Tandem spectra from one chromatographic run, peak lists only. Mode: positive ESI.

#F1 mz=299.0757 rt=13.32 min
108.0208: 2, 131.0849: 3, 145.0990: 4, 159.1175: 4, 171.1151: 2, 199.1468: 2, 210.0672: 4, 238.0618: 50, 239.0645: 9, 255.0617: 3, 266.0565: 100, 267.0597: 17, 269.0432: 2, 283.0590: 4, 284.0667: 47, 285.0693: 9

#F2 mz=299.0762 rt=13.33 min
108.0195: 2, 136.0166: 2, 210.0654: 5, 238.0616: 54, 239.0643: 9, 266.0563: 100, 267.0604: 17, 283.0629: 3, 284.0668: 52, 285.0693: 7

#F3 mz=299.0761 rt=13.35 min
108.0202: 2, 210.0677: 4, 238.0619: 54, 239.0653: 8, 255.0645: 2, 266.0564: 100, 267.0596: 18, 283.0599: 3, 284.0672: 52, 285.0701: 9

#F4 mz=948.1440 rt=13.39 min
648.0934: 4, 650.0865: 100, 651.0854: 57, 652.0783: 13, 653.0875: 16

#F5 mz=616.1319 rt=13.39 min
299.0855: 27, 300.0966: 11, 317.2297: 4, 319.0731: 4, 321.0729: 100, 322.0587: 4, 322.1119: 4, 339.0786: 5, 467.1147: 4

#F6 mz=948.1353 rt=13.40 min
648.0942: 4, 648.1829: 5, 649.0859: 4, 649.2426: 3, 650.0829: 100, 651.0902: 51, 651.5013: 4, 652.1010: 10, 653.0932: 31, 728.7029: 3

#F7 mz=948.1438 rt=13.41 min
209.1373: 4, 376.2643: 4, 507.1789: 4, 533.2816: 4, 648.2430: 4, 649.0992: 4, 650.0851: 100, 651.0860: 43, 652.1050: 14, 653.1027: 15, 653.2198: 3, 654.1073: 4

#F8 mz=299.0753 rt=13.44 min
108.0206: 2, 136.0147: 2, 197.0434: 6, 210.0664: 4, 238.0619: 54, 239.0663: 7, 255.0627: 2, 266.0566: 100, 267.0601: 18, 283.0575: 3, 284.0667: 50, 285.0706: 8

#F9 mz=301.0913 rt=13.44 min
108.0201: 2, 131.0499: 2, 136.0145: 3, 182.0212: 7, 197.0436: 35, 198.0483: 3, 210.0682: 3, 238.0618: 49, 239.0648: 16, 240.0675: 2, 255.0645: 3, 266.0566: 95, 267.0601: 40, 268.0634: 4, 283.0591: 3, 284.0672: 49, 285.0700: 18, 286.0730: 2, 299.0904: 100

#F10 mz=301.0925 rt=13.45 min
108.0193: 3, 131.0485: 4, 136.0147: 3, 164.0098: 3, 182.0206: 12, 197.0440: 58, 198.0470: 5, 210.0663: 4, 238.0613: 48, 239.0648: 16, 240.0658: 2, 255.0645: 2, 266.0566: 94, 267.0602: 37, 268.0630: 4, 269.0450: 2, 283.0580: 4, 284.0666: 48, 285.0704: 18, 286.0773: 3, 299.0901: 100

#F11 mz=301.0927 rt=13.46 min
108.0202: 2, 131.0479: 6, 136.0151: 5, 164.0107: 4, 182.0200: 18, 197.0439: 95, 198.0465: 8, 210.0672: 3, 238.0621: 47, 239.0651: 18, 266.0565: 94, 267.0598: 37, 268.0623: 5, 283.0619: 3, 284.0667: 49, 285.0702: 18, 286.0794: 3, 299.0900: 100

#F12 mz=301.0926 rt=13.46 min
103.0543: 2, 131.0490: 6, 136.0147: 6, 164.0099: 4, 182.0203: 20, 197.0437: 100, 198.0477: 9, 210.0666: 3, 238.0618: 33, 239.0659: 11, 266.0566: 67, 267.0604: 27, 268.0634: 3, 283.0574: 3, 284.0668: 34, 285.0718: 14, 286.0797: 3, 299.0907: 74

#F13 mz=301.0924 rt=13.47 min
103.0526: 2, 131.0479: 7, 136.0150: 5, 164.0107: 4, 182.0202: 18, 197.0438: 100, 198.0469: 9, 210.0635: 2, 238.0622: 20, 239.0639: 7, 266.0568: 39, 267.0601: 16, 268.0614: 2, 284.0668: 20, 285.0710: 9, 286.0795: 3, 299.0909: 43

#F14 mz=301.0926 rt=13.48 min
131.0479: 6, 136.0143: 4, 164.0097: 5, 182.0204: 18, 197.0436: 100, 198.0479: 8, 238.0613: 14, 239.0653: 5, 266.0560: 27, 267.0608: 10, 284.0675: 13, 285.0699: 6, 299.0906: 27

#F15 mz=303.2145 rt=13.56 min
81.0695: 27, 93.0703: 14, 95.0848: 12, 97.1061: 7, 105.0680: 21, 107.0814: 14, 119.0855: 14, 121.1028: 9, 131.0472: 22, 131.0825: 12, 145.0990: 26, 149.1310: 9, 157.0928: 9, 159.1180: 16, 161.1322: 17, 173.1263: 9, 175.1473: 8, 182.0216: 17, 185.1281: 7, 187.1481: 11, 197.0434: 100, 198.0464: 33, 211.1443: 8, 227.1721: 7, 267.2090: 8, 268.2267: 7, 285.2168: 17, 301.1002: 9

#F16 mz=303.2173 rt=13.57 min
69.0677: 10, 81.0686: 26, 95.0856: 19, 105.0695: 28, 107.0842: 13, 109.1030: 16, 119.0825: 25, 131.0501: 9, 131.0855: 17, 143.0883: 9, 145.0990: 25, 147.1155: 13, 159.1178: 21, 161.0930: 14, 161.1286: 18, 169.1078: 10, 173.0927: 9, 173.1309: 15, 175.1113: 9, 182.0169: 24, 183.1198: 11, 185.1319: 10, 187.1459: 14, 197.0426: 100, 198.0433: 27, 201.1625: 12, 211.1534: 9, 285.2168: 14

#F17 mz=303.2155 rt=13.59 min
79.0529: 13, 81.0686: 33, 93.0690: 21, 95.0877: 34, 105.0687: 46, 107.0851: 18, 109.1018: 21, 119.0850: 28, 131.0832: 12, 143.0812: 13, 145.1025: 28, 147.1130: 15, 157.0972: 19, 159.1164: 32, 161.1304: 38, 162.1321: 12, 173.1240: 23, 182.0179: 21, 185.1326: 14, 195.1309: 14, 197.0422: 100, 197.1329: 15, 198.0473: 23, 201.1567: 13, 211.1478: 15, 217.1615: 13, 267.2058: 27, 285.2211: 30

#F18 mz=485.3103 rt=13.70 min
95.0832: 46, 107.0857: 80, 125.0965: 65, 175.1603: 37, 177.1758: 33, 183.1588: 42, 185.1708: 36, 193.1586: 52, 193.2068: 33, 205.2072: 33, 209.1870: 38, 233.1584: 69, 245.1464: 34, 257.1524: 32, 309.2674: 40, 330.2319: 34, 405.3118: 63, 421.3002: 39, 423.3283: 52, 439.3073: 100, 440.3118: 38, 451.3260: 50, 465.1662: 39, 467.3223: 37, 469.3420: 62

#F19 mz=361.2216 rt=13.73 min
81.0689: 31, 95.0883: 23, 105.0703: 35, 107.0807: 12, 119.0869: 37, 131.0829: 33, 133.0986: 10, 143.0859: 14, 145.0999: 92, 146.1039: 15, 157.1017: 17, 158.1046: 12, 159.1150: 98, 160.1208: 19, 171.1154: 30, 173.1306: 49, 185.1307: 28, 187.1469: 36, 199.1473: 30, 209.1274: 10, 225.1615: 11, 227.1414: 16, 227.1746: 16, 255.2110: 14, 265.1870: 15, 283.2040: 21, 301.2139: 100, 302.2169: 20

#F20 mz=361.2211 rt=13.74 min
81.0704: 19, 95.0856: 16, 97.0991: 8, 105.0691: 24, 107.0828: 10, 119.0854: 34, 131.0859: 22, 133.1001: 7, 143.0830: 13, 145.1005: 51, 146.1042: 8, 157.0991: 10, 159.1168: 100, 160.1207: 18, 171.1147: 20, 173.1306: 35, 185.1325: 22, 187.1473: 30, 199.1465: 32, 209.1305: 9, 213.1649: 14, 227.1428: 9, 227.1737: 16, 255.2096: 14, 265.1936: 11, 283.2037: 17, 301.2137: 85, 302.2156: 22

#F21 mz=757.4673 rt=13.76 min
145.1008: 4, 159.1187: 9, 160.1198: 2, 265.1951: 5, 283.2033: 18, 284.2075: 4, 301.2148: 100, 302.2173: 19, 303.2234: 2, 361.2360: 14, 362.2329: 2, 379.2486: 4, 380.2442: 2

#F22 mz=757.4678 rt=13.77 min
145.1030: 5, 159.1156: 12, 173.1296: 3, 187.1474: 3, 265.1913: 4, 283.2046: 15, 284.2080: 3, 301.2153: 100, 302.2195: 22, 303.2197: 2, 361.2341: 14, 362.2438: 3, 379.2498: 6

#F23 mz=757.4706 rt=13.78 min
145.0972: 5, 159.1165: 11, 265.1939: 3, 283.2040: 16, 284.2141: 3, 301.2144: 100, 302.2197: 21, 361.2308: 14, 362.2438: 2, 379.2558: 2

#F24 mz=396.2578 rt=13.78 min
95.0862: 5, 97.0990: 6, 105.0691: 6, 119.0828: 9, 121.1008: 4, 131.0854: 10, 145.1001: 31, 146.1031: 5, 147.1107: 4, 157.1007: 6, 159.1169: 49, 160.1177: 9, 171.1202: 7, 173.1327: 11, 183.1149: 4, 185.1279: 19, 187.1478: 12, 199.1480: 12, 209.1296: 7, 213.1620: 6, 225.1660: 6, 227.1408: 6, 227.1845: 4, 255.2136: 7, 265.1936: 11, 283.2101: 12, 301.2155: 100, 302.2176: 26

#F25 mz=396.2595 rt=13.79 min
81.0699: 9, 93.0747: 6, 95.0851: 7, 97.1016: 9, 105.0692: 6, 119.0834: 12, 131.0827: 14, 145.0992: 29, 146.1046: 7, 147.1191: 5, 159.1168: 49, 160.1132: 6, 173.1310: 20, 183.1183: 6, 185.1288: 14, 187.1477: 13, 199.1490: 16, 209.1314: 6, 213.1591: 12, 223.1431: 10, 227.1404: 11, 227.1774: 12, 245.1545: 7, 255.2162: 7, 265.1884: 10, 283.2028: 22, 301.2147: 100, 302.2198: 23

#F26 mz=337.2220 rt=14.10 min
69.0660: 11, 81.0676: 17, 95.0862: 9, 105.0701: 10, 131.0868: 20, 147.0800: 45, 148.0837: 9, 155.0793: 12, 157.0999: 12, 159.1169: 28, 171.1175: 12, 173.1333: 12, 183.1133: 13, 185.1328: 20, 201.1252: 18, 201.1568: 12, 203.1423: 40, 211.1516: 35, 227.1527: 12, 229.1616: 33, 241.1850: 15, 255.2097: 19, 265.1872: 10, 273.2206: 19, 283.2050: 70, 284.2066: 16, 301.2126: 100, 302.2218: 18

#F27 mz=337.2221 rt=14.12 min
81.0686: 14, 105.0695: 15, 131.0873: 21, 143.0831: 12, 145.0991: 20, 147.0797: 56, 147.1128: 18, 155.0850: 12, 157.1080: 12, 161.1315: 12, 171.1175: 14, 175.1100: 11, 185.1326: 24, 201.1244: 14, 201.1596: 13, 203.1423: 36, 209.1297: 13, 211.1468: 37, 219.1367: 12, 227.1445: 22, 229.1567: 46, 255.2110: 24, 265.1957: 18, 273.2195: 16, 283.2046: 74, 284.2008: 19, 301.2165: 100, 302.2213: 14

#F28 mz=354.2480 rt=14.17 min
139.1112: 4, 145.0911: 4, 147.0808: 8, 148.0834: 6, 157.0959: 8, 159.1133: 5, 171.1147: 4, 175.1109: 5, 185.1299: 9, 198.1393: 4, 201.1583: 6, 203.1432: 15, 209.1330: 4, 211.1444: 15, 212.1514: 4, 219.1496: 4, 229.1619: 16, 230.1550: 4, 230.1871: 4, 239.2174: 5, 265.1933: 6, 273.2300: 8, 283.2052: 35, 283.2845: 4, 284.2041: 8, 301.2156: 100, 302.2191: 19, 319.2208: 4

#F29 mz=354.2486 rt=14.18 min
109.0991: 8, 131.0936: 6, 145.1026: 5, 147.0819: 23, 159.1162: 6, 183.1097: 6, 185.1315: 6, 189.1192: 5, 199.1411: 7, 201.1573: 6, 202.1309: 5, 203.1436: 16, 211.1483: 18, 227.1798: 5, 229.1586: 12, 230.2020: 6, 246.1651: 5, 255.2047: 10, 261.2104: 5, 265.1936: 7, 273.2103: 11, 273.2791: 6, 274.2484: 11, 283.2054: 44, 284.1952: 12, 301.2161: 100, 302.2220: 27, 303.2194: 6

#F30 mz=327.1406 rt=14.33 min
69.0684: 11, 83.0111: 8, 95.0838: 8, 105.0668: 9, 182.0202: 7, 227.0674: 9, 231.0631: 23, 232.0690: 7, 250.0596: 5, 253.0453: 14, 253.0888: 5, 257.0728: 8, 258.0771: 5, 268.0721: 25, 271.0602: 11, 271.0813: 12, 281.1475: 7, 283.0613: 7, 284.0687: 6, 285.0665: 12, 295.0584: 60, 296.0635: 100, 299.0543: 15, 309.1430: 9, 313.0706: 81, 314.0746: 43, 314.1677: 8, 315.0998: 6

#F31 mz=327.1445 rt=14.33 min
69.0663: 10, 83.0112: 13, 95.0863: 11, 119.0586: 6, 189.1539: 6, 198.0533: 6, 225.0800: 9, 227.0721: 9, 231.0635: 38, 232.0666: 9, 239.0793: 6, 241.0865: 9, 245.0865: 13, 253.0491: 8, 253.0791: 7, 257.0756: 7, 259.0997: 8, 268.0644: 19, 271.0507: 21, 271.0913: 15, 295.0587: 52, 296.0649: 66, 296.1194: 19, 299.0526: 14, 309.1489: 10, 313.0688: 100, 314.0773: 60, 314.1565: 8

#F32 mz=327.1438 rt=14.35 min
69.0696: 22, 81.0674: 11, 83.0117: 56, 95.0846: 19, 97.0993: 11, 187.0758: 7, 203.0699: 11, 217.1003: 11, 227.0748: 20, 228.0635: 9, 229.0804: 7, 231.0658: 100, 232.0729: 16, 241.0826: 30, 243.0972: 16, 244.0834: 9, 245.0778: 30, 253.0822: 21, 257.0839: 25, 267.1430: 15, 271.0567: 13, 271.0995: 31, 272.0977: 9, 295.0578: 29, 296.0643: 48, 309.1459: 13, 313.0704: 65, 314.0853: 24

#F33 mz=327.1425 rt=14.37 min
69.0687: 22, 83.0122: 48, 83.0842: 8, 95.0846: 12, 109.1001: 6, 187.0734: 8, 203.0681: 8, 213.0864: 6, 217.0844: 11, 225.0866: 11, 227.0710: 28, 229.0824: 7, 231.0636: 100, 232.0674: 21, 241.0853: 20, 243.0629: 12, 244.0746: 9, 245.0792: 39, 253.0856: 21, 257.0820: 22, 258.0848: 8, 259.0965: 9, 267.1367: 17, 271.0966: 27, 281.1549: 13, 296.0692: 8, 309.1438: 26, 313.0776: 6

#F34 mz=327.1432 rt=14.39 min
69.0695: 24, 83.0115: 52, 95.0824: 8, 109.1015: 7, 187.0729: 10, 211.0734: 7, 217.0829: 7, 225.0889: 10, 227.0681: 34, 228.0723: 11, 229.0874: 8, 231.0641: 100, 232.0664: 17, 241.0855: 20, 243.0710: 12, 244.0713: 11, 245.0783: 37, 253.0853: 17, 257.0801: 22, 258.0837: 7, 259.0954: 10, 267.1348: 18, 271.0949: 29, 272.0979: 7, 281.1568: 10, 309.1469: 18, 310.1542: 7, 313.0746: 11

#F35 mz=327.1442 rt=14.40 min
69.0689: 26, 83.0123: 46, 83.0853: 6, 95.0849: 8, 109.0979: 6, 187.0744: 9, 189.0898: 5, 203.0691: 6, 211.0812: 5, 215.0687: 5, 217.0855: 7, 225.0874: 5, 227.0669: 30, 231.0639: 100, 232.0671: 12, 241.0848: 21, 243.0622: 13, 243.0950: 9, 244.0750: 9, 245.0785: 31, 246.0813: 6, 253.0818: 15, 257.0791: 23, 259.1004: 8, 267.1353: 14, 271.0969: 32, 281.1504: 13, 309.1456: 15

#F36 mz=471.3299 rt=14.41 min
95.0841: 72, 107.0848: 40, 109.0988: 79, 119.0843: 36, 121.1010: 47, 123.1160: 32, 125.0968: 36, 131.0860: 27, 133.0983: 69, 135.1140: 100, 147.1165: 41, 159.1184: 27, 161.1317: 33, 163.1470: 33, 173.1310: 43, 175.1456: 76, 187.1457: 63, 189.1627: 30, 193.1563: 28, 197.1285: 31, 199.1463: 45, 201.1630: 73, 203.1463: 27, 205.1603: 52, 213.1644: 38, 219.1733: 45, 417.3150: 30, 435.3173: 68

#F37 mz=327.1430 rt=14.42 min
69.0685: 12, 83.0128: 39, 83.0840: 9, 95.0850: 11, 187.0772: 7, 203.0710: 7, 211.0776: 5, 225.0905: 8, 227.0678: 26, 229.0826: 6, 231.0648: 100, 232.0673: 18, 241.0845: 23, 243.0657: 13, 243.0988: 10, 244.0711: 11, 245.0789: 27, 246.0809: 7, 253.0857: 13, 257.0792: 18, 258.0819: 7, 259.0941: 6, 267.1386: 10, 271.0924: 25, 272.0985: 8, 281.1549: 8, 309.1484: 15, 310.1528: 6

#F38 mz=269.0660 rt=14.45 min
81.0621: 48, 91.0544: 40, 107.0830: 78, 133.1122: 51, 159.1175: 51, 167.0237: 43, 168.0836: 48, 171.1139: 40, 187.1836: 74, 226.0627: 99, 227.0683: 86, 254.0534: 100

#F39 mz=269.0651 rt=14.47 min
95.0840: 10, 119.0849: 12, 123.1151: 12, 131.0453: 10, 131.0887: 9, 137.1373: 9, 143.0857: 9, 145.1001: 13, 149.1380: 9, 157.0978: 9, 167.0327: 40, 171.1214: 16, 226.0571: 100, 227.0673: 24, 254.0552: 65, 255.0545: 15

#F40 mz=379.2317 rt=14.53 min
95.0822: 10, 99.0788: 8, 105.0691: 18, 107.0863: 9, 119.0855: 10, 121.1021: 8, 131.0814: 10, 143.0830: 16, 145.0993: 48, 146.1057: 10, 149.1304: 9, 157.0986: 22, 159.1176: 57, 173.1299: 21, 185.1292: 18, 187.1457: 21, 195.1177: 8, 197.1292: 8, 199.1452: 18, 200.1579: 14, 213.1606: 15, 255.2040: 11, 256.2182: 10, 263.1585: 11, 273.2202: 12, 283.2089: 14, 301.2137: 100, 302.2193: 21

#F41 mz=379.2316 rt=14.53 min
81.0675: 10, 105.0690: 8, 107.0841: 14, 119.0839: 23, 131.0837: 10, 133.0981: 9, 143.0964: 8, 145.1013: 50, 159.1164: 66, 171.1210: 13, 173.1242: 8, 183.1165: 11, 185.1307: 20, 187.1480: 14, 199.1480: 29, 207.1265: 10, 209.1320: 18, 213.1565: 9, 227.1436: 20, 227.2100: 8, 255.2069: 21, 259.1671: 9, 263.1750: 8, 265.2026: 12, 273.2212: 17, 283.2119: 13, 301.2138: 100, 302.2180: 20

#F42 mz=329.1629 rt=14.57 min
107.0828: 12, 109.0950: 6, 115.1234: 6, 259.0948: 100, 260.0903: 16, 273.1130: 8, 274.1051: 5, 295.0589: 6, 296.0743: 7, 313.0643: 10

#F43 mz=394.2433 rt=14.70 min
81.0679: 11, 111.1400: 7, 145.0957: 10, 169.0972: 12, 173.0946: 8, 173.1303: 8, 183.1171: 13, 185.1306: 6, 197.1314: 8, 201.1249: 36, 202.1310: 9, 213.1469: 6, 217.1204: 19, 221.1304: 6, 253.1929: 21, 254.1990: 6, 263.1771: 29, 264.1818: 8, 281.1881: 100, 282.1880: 31, 283.1856: 6, 299.1991: 46, 300.1986: 10, 301.2243: 8, 317.2104: 6, 376.2584: 32, 377.2659: 13, 378.2627: 10

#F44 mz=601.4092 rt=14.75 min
81.0713: 8, 109.1008: 5, 119.0883: 12, 135.1128: 8, 139.0770: 4, 149.1313: 7, 159.1183: 10, 161.1306: 4, 163.1492: 7, 173.1295: 4, 183.1209: 5, 189.1590: 4, 197.1430: 4, 213.1593: 5, 217.1587: 5, 219.1217: 5, 231.1353: 6, 231.1689: 4, 242.1661: 4, 245.1466: 8, 255.2098: 26, 256.2166: 8, 257.2205: 17, 273.2253: 6, 283.2118: 17, 284.2116: 5, 301.2145: 100, 302.2186: 39

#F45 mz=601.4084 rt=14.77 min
81.0703: 6, 95.0823: 5, 105.0714: 4, 109.1004: 9, 119.0859: 11, 123.1147: 4, 133.1016: 4, 135.1176: 4, 145.0979: 7, 147.1166: 5, 149.1319: 7, 157.0985: 6, 159.1186: 6, 161.1294: 4, 199.1468: 7, 217.1513: 6, 227.1400: 4, 245.1491: 8, 255.2114: 39, 257.2245: 17, 258.2318: 5, 265.1927: 5, 273.2203: 5, 283.2060: 15, 284.2043: 7, 301.2154: 100, 302.2169: 27, 303.2272: 4

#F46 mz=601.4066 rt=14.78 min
81.0687: 6, 95.0852: 5, 105.0674: 6, 109.1029: 6, 119.0839: 8, 133.1012: 4, 145.0976: 5, 147.1156: 5, 149.1311: 8, 159.1137: 7, 161.1348: 4, 163.1497: 5, 173.1322: 4, 187.1488: 4, 199.1482: 4, 201.1655: 4, 233.1500: 5, 245.1508: 7, 255.2076: 39, 256.2140: 8, 257.2237: 16, 265.1944: 3, 273.2162: 6, 283.2057: 26, 284.2093: 5, 301.2143: 100, 302.2196: 22, 303.2249: 4

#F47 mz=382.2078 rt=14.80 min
67.0535: 5, 95.0882: 5, 107.0988: 4, 109.0609: 5, 109.0983: 19, 111.1057: 4, 125.0581: 6, 165.0914: 32, 166.0901: 7, 187.1423: 4, 193.0843: 4, 199.1181: 4, 209.0806: 100, 210.0833: 12, 221.0467: 4, 231.2668: 4, 245.1850: 4, 273.1828: 8, 275.2021: 11, 283.1823: 9, 285.1815: 5, 301.1795: 14, 302.1786: 5, 303.1849: 4, 303.2221: 5, 319.1896: 37, 320.1985: 8, 347.1836: 8

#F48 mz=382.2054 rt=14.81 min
77.0571: 5, 109.0981: 21, 165.0915: 32, 193.0941: 6, 209.0800: 100, 210.0859: 27, 221.1371: 6, 255.1657: 9, 258.1730: 6, 268.0259: 5, 273.1853: 7, 275.2909: 5, 283.1654: 7, 284.1840: 7, 301.1712: 15, 303.1967: 7, 319.1931: 64, 320.1924: 15, 321.1882: 5, 347.2141: 7, 348.2029: 5

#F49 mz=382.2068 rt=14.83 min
109.1001: 13, 165.0878: 37, 173.1064: 4, 193.1182: 4, 197.2388: 4, 199.1070: 4, 209.0786: 100, 210.0851: 17, 233.1775: 4, 257.1889: 5, 275.2011: 8, 283.1764: 6, 284.1735: 5, 285.1984: 8, 286.1791: 7, 301.1765: 13, 303.1886: 10, 304.2191: 4, 311.1791: 5, 319.1861: 41, 320.1893: 11, 341.2169: 6, 347.1789: 7

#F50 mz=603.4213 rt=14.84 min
81.0683: 5, 95.0860: 6, 105.0700: 8, 109.0994: 6, 119.0862: 7, 121.0988: 6, 123.1170: 4, 125.0542: 3, 125.0937: 8, 143.1042: 9, 147.1140: 7, 161.1335: 10, 164.1504: 3, 175.1449: 4, 195.1362: 4, 209.1535: 4, 221.1597: 10, 233.1538: 4, 245.1557: 4, 255.2114: 16, 256.2153: 4, 257.2216: 9, 283.2067: 3, 285.2229: 8, 301.2152: 41, 302.2188: 9, 303.2319: 100, 304.2303: 17

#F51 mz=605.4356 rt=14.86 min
97.1005: 7, 104.0702: 3, 119.0822: 5, 125.0905: 6, 133.0952: 4, 135.1259: 3, 143.1033: 16, 145.0992: 4, 147.1185: 10, 148.1217: 4, 161.1302: 13, 162.1394: 3, 187.1595: 3, 195.1361: 6, 221.1492: 15, 223.1658: 5, 229.1857: 3, 248.1544: 3, 267.2157: 3, 285.1766: 4, 285.2262: 6, 286.2356: 3, 301.2239: 4, 302.2248: 6, 303.2299: 100, 304.2330: 31, 304.3076: 4, 305.2350: 3

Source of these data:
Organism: Eremophila flabellata
MS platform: micrOTOF-Q II
Study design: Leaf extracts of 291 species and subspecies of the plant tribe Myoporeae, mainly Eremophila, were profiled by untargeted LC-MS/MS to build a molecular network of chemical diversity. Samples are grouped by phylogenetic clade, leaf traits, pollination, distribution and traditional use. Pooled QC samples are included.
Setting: eremean
Phylogenetic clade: h12
Material: leaf extract
Title: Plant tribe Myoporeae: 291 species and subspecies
